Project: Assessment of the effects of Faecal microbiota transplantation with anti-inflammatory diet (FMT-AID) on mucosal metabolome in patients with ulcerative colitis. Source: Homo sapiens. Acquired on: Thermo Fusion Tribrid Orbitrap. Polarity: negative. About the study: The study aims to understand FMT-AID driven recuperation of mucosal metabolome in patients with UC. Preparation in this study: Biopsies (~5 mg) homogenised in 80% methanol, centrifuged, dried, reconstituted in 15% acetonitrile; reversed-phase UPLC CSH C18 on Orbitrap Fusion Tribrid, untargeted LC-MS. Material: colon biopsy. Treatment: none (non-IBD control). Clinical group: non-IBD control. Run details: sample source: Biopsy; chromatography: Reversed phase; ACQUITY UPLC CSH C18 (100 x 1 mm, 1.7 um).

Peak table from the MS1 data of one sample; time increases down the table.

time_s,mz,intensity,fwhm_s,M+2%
111,260.978,1.1e4,16,-
111,137.899,1.0e4,37,-
111,271.006,9.6e3,16,-
111,386.086,9.0e3,20,-
111,202.802,8.1e3,11,-
111,254.981,8.1e3,16,-
113,221.843,4.1e4,30,-
113,264.074,2.1e4,12,-
113,261.813,1.9e4,32,-
113,128.038,1.8e4,11,-
113,262.929,1.4e4,14,-
113,216.822,1.3e4,20,-
113,249.962,1.1e4,7,-
113,129.032,1.1e4,12,-
113,170.944,9.4e3,25,-
113,314.918,8.8e3,7,-
113,223.840,8.7e3,21,-
113,99.045,6.8e3,20,-
114,265.851,6.0e4,30,-
114,292.871,5.4e4,11,-
114,164.012,5.1e4,12,-
114,226.012,4.9e4,14,-
114,244.858,3.8e4,12,-
114,252.900,3.4e4,11,-
114,253.827,3.0e4,30,-
114,247.965,2.7e4,14,-
114,246.855,2.4e4,12,-
114,189.871,2.0e4,12,-
114,264.981,1.6e4,23,-
114,166.009,1.4e4,9,-
114,145.014,1.3e4,67,-
114,286.882,1.2e4,9,-
114,260.816,1.1e4,27,-
114,303.823,1.0e4,25,-
114,267.953,1.0e4,12,-
114,128.051,9.7e3,11,-
114,241.824,8.4e3,11,-
114,315.952,8.2e3,9,-
114,243.862,8.0e3,11,-
114,441.092,7.9e3,12,-
116,219.845,6.0e4,30,-
116,228.846,4.4e4,20,-
116,267.848,4.3e4,28,-
116,302.066,3.4e4,21,-
116,230.843,2.7e4,16,-
116,213.013,2.5e4,16,-
116,247.994,2.2e4,16,-
116,247.985,2.2e4,12,-
116,279.060,2.1e4,11,-
116,254.897,2.1e4,12,-
116,257.078,1.8e4,9,-
116,292.926,1.5e4,12,-
116,348.888,1.4e4,11,-
116,280.069,1.2e4,30,-
116,187.003,1.0e4,11,-
116,253.982,1.0e4,9,-
116,300.902,9.8e3,27,-
116,350.885,8.4e3,7,-
116,269.845,6.8e3,25,-
118,257.993,5.7e4,16,-
118,160.061,5.3e4,18,-
118,278.829,4.0e4,14,-
118,263.852,3.3e4,16,-
118,229.874,2.9e4,37,-
118,227.961,1.6e4,14,-
118,264.010,1.6e4,18,-
118,311.883,1.3e4,9,-
118,133.050,1.1e4,483,-
118,174.964,1.1e4,20,-
118,304.063,9.6e3,27,-
118,200.851,9.5e3,12,-
118,196.885,8.5e3,172,-
118,405.901,8.3e3,12,-
118,313.880,8.0e3,7,-
118,279.858,6.7e3,12,-
118,159.030,6.4e3,37,-
120,372.105,3.4e4,34,-
120,272.958,3.3e4,14,-
120,280.826,2.7e4,14,-
120,216.985,2.6e4,18,-
120,315.833,2.1e4,30,-
120,317.831,1.8e4,32,-
120,176.875,1.8e4,14,-
120,288.120,1.6e4,14,-
120,325.981,1.4e4,16,-
120,238.875,1.4e4,7,-
120,135.895,1.1e4,11,-
120,116.931,9.0e3,36,-
120,367.928,8.8e3,18,-
120,262.856,8.3e3,9,-
120,155.874,7.4e3,9,-
122,146.923,1.7e4,16,-
122,183.848,1.6e4,11,-
122,140.994,1.6e4,16,-
122,163.897,1.5e4,21,-
122,119.907,1.1e4,14,-
122,322.940,8.5e3,11,-
122,139.997,7.9e3,11,-
122,150.980,7.3e3,9,-
123,214.988,7.9e4,20,-
123,91.014,2.7e4,9,-
123,172.962,2.0e4,20,-
123,244.046,1.5e4,25,-
123,170.833,1.3e4,11,-
123,184.986,9.1e3,176,-
123,174.960,8.0e3,11,-
123,266.028,7.7e3,20,-
125,90.994,3.6e4,27,-
125,253.010,1.2e4,20,-
125,116.914,7.2e3,23,-
127,289.937,1.4e4,37,-
127,271.057,9.2e3,27,-
127,102.933,8.3e3,11,-
127,194.906,7.1e3,14,-
129,242.007,5.2e4,16,-
129,237.995,2.2e4,11,-
129,232.945,1.3e4,112,-
129,221.078,1.2e4,14,-
129,261.942,1.0e4,14,-
129,234.963,9.6e3,18,-
129,200.972,9.1e3,16,-
129,175.072,8.4e3,9,-
129,248.910,8.2e3,101,-
129,269.024,7.5e3,7,-
129,184.890,6.7e3,20,-
130,244.962,3.8e4,25,-
130,161.009,2.1e4,25,-
130,185.007,2.0e4,20,-
130,203.946,1.8e4,98,-
130,312.949,1.6e4,25,-
130,199.981,1.4e4,32,-
130,267.025,1.4e4,23,-
130,247.094,1.2e4,16,-
130,206.989,1.0e4,11,-
130,310.025,9.8e3,12,-
130,291.875,9.6e3,20,-
130,177.020,7.3e3,21,-
130,202.916,5.9e3,12,-
132,359.073,4.9e4,35,-
132,73.029,2.3e4,25,-
132,305.932,1.9e4,21,-
132,251.938,9.0e3,112,-
132,234.953,8.4e3,21,-
134,71.014,8.7e4,27,-
134,188.056,2.2e4,16,-
134,212.981,1.7e4,21,-
134,277.937,1.5e4,21,-
134,231.015,1.3e4,21,-
134,151.005,1.3e4,16,-
134,102.933,9.6e3,21,-
134,161.026,6.5e3,11,-
134,384.033,5.5e3,16,-
136,351.113,6.1e4,59,-
136,152.023,3.8e4,16,-
136,91.013,3.5e4,23,-
136,250.952,2.7e4,12,-
136,395.096,2.6e4,14,-
136,250.979,2.5e4,23,-
136,280.984,2.4e4,16,-
136,303.060,2.0e4,9,-
136,287.001,1.9e4,12,-
136,289.019,1.8e4,12,-
136,151.030,1.7e4,18,-
136,151.047,1.5e4,9,-
136,150.018,1.5e4,16,-
136,252.997,1.1e4,14,-
136,270.985,8.4e3,11,-
136,449.026,8.2e3,32,-
136,116.942,8.0e3,37,-
136,173.118,7.5e3,98,-
136,166.015,6.3e3,35,-
136,355.914,6.2e3,12,-
136,268.869,6.2e3,12,-
137,214.022,8.4e4,18,-
137,236.004,2.4e4,20,-
137,108.020,1.5e4,12,-
137,270.976,1.2e4,18,-
137,151.029,1.1e4,21,-
137,182.075,6.6e3,18,-
137,139.004,6.5e3,16,-
139,204.034,2.6e4,25,-
139,151.023,2.1e4,20,-
139,383.085,9.4e3,12,-
139,144.030,8.7e3,78,-
139,360.077,8.5e3,28,-
139,370.997,8.1e3,11,-
139,226.012,7.3e3,7,-
139,226.016,6.9e3,9,-
141,352.114,1.3e4,44,-
141,197.032,1.1e4,46,-
141,165.040,9.1e3,66,-
141,106.023,7.7e3,51,-
141,396.116,6.6e3,9,-
143,360.153,2.0e4,23,-
143,90.996,7.9e3,23,-
143,160.070,7.0e3,21,-
143,406.105,6.7e3,21,-
143,142.953,6.2e3,11,-
143,155.071,5.8e3,20,-
143,201.113,5.5e3,12,-
145,312.095,8.1e4,37,-
145,275.010,4.0e4,57,-
145,321.015,3.2e4,55,-
145,146.923,2.2e4,35,-
145,118.998,1.3e4,114,-
145,276.018,1.2e4,34,-
145,259.934,9.6e3,98,-
145,118.051,8.4e3,34,-
145,154.996,6.1e3,34,-
146,180.067,5.1e4,16,-
146,162.893,1.8e4,208,-
146,329.085,1.6e4,16,-
146,378.012,1.0e4,9,-
146,342.997,9.3e3,34,-
146,175.025,8.3e3,7,-
146,194.990,6.9e3,51,-
146,267.082,6.8e3,7,-
148,316.042,2.7e4,14,-
148,324.990,1.1e4,20,-
148,112.051,8.7e3,20,-
148,438.985,7.4e3,16,-
148,392.977,6.7e3,7,-
148,201.906,6.4e3,55,-
148,91.099,5.5e3,16,-
148,196.062,5.3e3,14,-
150,189.040,3.7e4,16,-
150,88.040,3.5e4,18,-
150,198.038,2.9e4,16,-
150,310.025,1.6e4,16,-
150,177.021,8.8e3,57,-
150,247.963,8.0e3,11,-
150,289.077,7.5e3,11,-
150,300.026,6.7e3,9,-
150,383.123,6.0e3,7,-
150,260.046,5.8e3,18,-
152,191.946,3.0e4,78,-
152,374.121,1.9e4,14,-
152,243.069,9.6e3,16,-
152,243.054,6.9e3,7,-
153,387.985,6.0e4,16,-
153,360.998,5.9e4,21,-
153,357.055,4.4e4,16,-
153,319.078,3.4e4,18,-
153,511.143,2.3e4,18,-
153,289.077,1.4e4,9,-
153,437.967,1.1e4,18,-
153,342.988,1.1e4,25,-
153,554.124,8.7e3,12,-
153,333.032,7.5e3,11,-
155,341.030,4.7e4,14,-
155,341.039,3.9e4,16,-
155,333.094,3.8e4,16,-
155,379.037,3.8e4,16,-
155,110.025,1.5e4,57,-
155,455.972,1.5e4,16,-
155,200.056,1.3e4,21,-
155,290.065,1.2e4,18,-
155,244.060,1.2e4,16,-
155,373.020,9.8e3,12,-
155,473.074,9.3e3,9,-
155,282.040,9.3e3,14,-
155,269.059,8.7e3,14,-
155,377.956,6.0e3,9,-
155,90.908,5.0e3,27,-
157,173.539,3.5e4,14,-
157,451.121,1.4e4,59,-
157,331.079,8.5e3,12,-
157,289.122,8.3e3,11,-
157,188.888,8.0e3,112,-
157,102.933,7.4e3,7,-
157,284.026,6.5e3,23,-
157,110.976,5.8e3,27,-
159,418.097,3.2e4,60,-
159,91.013,2.9e4,11,-
159,252.916,9.3e3,55,-
159,142.929,7.4e3,43,-
159,138.971,6.7e3,12,-
159,456.990,6.2e3,18,-
161,91.013,4.1e4,11,-
161,157.901,3.1e4,69,-
161,389.003,1.5e4,37,-
161,278.018,1.2e4,51,-
161,370.998,1.0e4,21,-
161,142.953,1.0e4,53,-
161,182.046,6.4e3,11,-
161,168.030,5.6e3,16,-
162,105.017,3.7e4,114,-
162,368.999,1.3e4,110,-
162,150.026,9.5e3,105,-
162,229.012,6.3e3,21,-
162,77.013,6.1e3,27,-
162,352.051,6.1e3,25,-
162,437.009,5.9e3,12,-
164,154.975,1.7e4,35,-
164,204.967,1.6e4,121,-
164,159.894,1.2e4,215,-
164,430.992,5.3e3,11,-
166,72.993,5.1e4,137,-
166,186.904,2.6e4,76,-
166,76.012,1.9e4,122,-
166,240.903,9.7e3,89,-
166,112.004,9.0e3,334,-
166,102.933,6.9e3,9,-
168,142.914,1.5e4,27,-
168,189.021,1.4e4,119,-
168,143.933,1.2e4,110,-
168,116.914,6.9e3,32,-
168,75.001,6.7e3,28,-
168,336.891,6.5e3,18,-
168,114.056,5.9e3,21,-
169,88.988,7.5e4,110,-
169,91.013,4.1e4,20,-
169,242.011,1.7e4,20,-
169,174.023,1.5e4,23,-
169,89.034,1.2e4,82,-
169,326.057,1.1e4,28,-
169,158.014,8.8e3,75,-
169,267.123,7.5e3,27,-
169,202.916,7.3e3,32,-
169,116.931,7.2e3,20,-
169,281.950,7.1e3,11,-
169,211.061,7.1e3,99,-
169,349.045,6.1e3,28,-
169,318.061,5.9e3,16,-
169,200.933,5.7e3,12,-
171,91.001,2.4e4,11,-
171,471.036,9.4e3,37,-
171,246.110,8.6e3,20,-
171,353.011,8.5e3,130,-
171,272.967,8.0e3,32,-
171,139.015,7.1e3,53,-
171,172.937,5.9e3,14,-
171,235.945,5.8e3,9,-
171,112.051,5.7e3,51,-
171,118.051,5.3e3,18,-
173,267.067,7.9e3,12,-
173,174.960,6.0e3,21,-
175,403.049,4.0e4,28,-
175,411.996,3.9e4,25,-
175,397.032,3.7e4,30,-
175,328.090,1.8e4,32,-
175,267.082,1.3e4,25,-
175,479.983,1.2e4,23,-
175,385.010,1.1e4,39,-
175,238.932,7.3e3,25,-
175,250.979,6.7e3,20,-
175,213.888,6.1e3,14,-
175,347.003,5.9e3,20,-
175,387.033,5.6e3,12,-
175,277.877,5.6e3,12,-
175,427.007,5.4e3,9,-
177,171.027,2.6e4,16,-
177,350.072,2.3e4,28,-
177,325.032,1.5e4,27,-
177,205.933,1.5e4,121,-
177,247.963,1.0e4,9,-
177,182.075,9.5e3,85,-
177,119.907,6.0e3,18,-
177,165.019,5.5e3,21,-
177,225.113,5.4e3,12,-
178,330.069,3.1e4,46,-
178,268.071,2.5e4,44,-
178,365.051,1.8e4,50,-
178,305.047,1.6e4,16,-
178,535.155,1.5e4,18,-
178,465.019,1.4e4,28,-
178,267.065,1.3e4,30,-
178,387.023,1.2e4,41,-
178,232.998,1.0e4,12,-
178,313.079,9.8e3,28,-
178,461.978,9.2e3,32,-
178,116.926,7.6e3,30,-
178,170.941,7.5e3,71,-
178,557.136,5.5e3,12,-
178,337.889,5.4e3,25,-
180,336.060,2.0e4,34,-
180,365.041,1.9e4,41,-
180,73.970,1.2e4,254,-
180,102.933,8.9e3,32,-
180,406.992,7.3e3,9,-
180,305.932,7.1e3,9,-
180,199.098,7.1e3,71,-
180,533.007,7.0e3,20,-
180,97.959,6.3e3,28,-
180,154.996,5.7e3,21,-
180,150.982,5.5e3,21,-
182,198.936,5.3e4,142,-
182,303.084,1.5e4,28,-
182,126.905,7.5e3,20,-
182,254.927,5.9e3,35,-
184,161.894,8.1e3,80,-
184,139.004,7.8e3,67,-
184,202.072,5.0e3,12,-
185,91.013,3.7e4,11,-
185,205.936,2.2e4,145,-
185,420.841,1.0e4,66,-
185,155.874,8.0e3,57,-
185,91.235,7.2e3,18,-
185,90.773,7.1e3,12,-
185,116.942,7.0e3,20,-
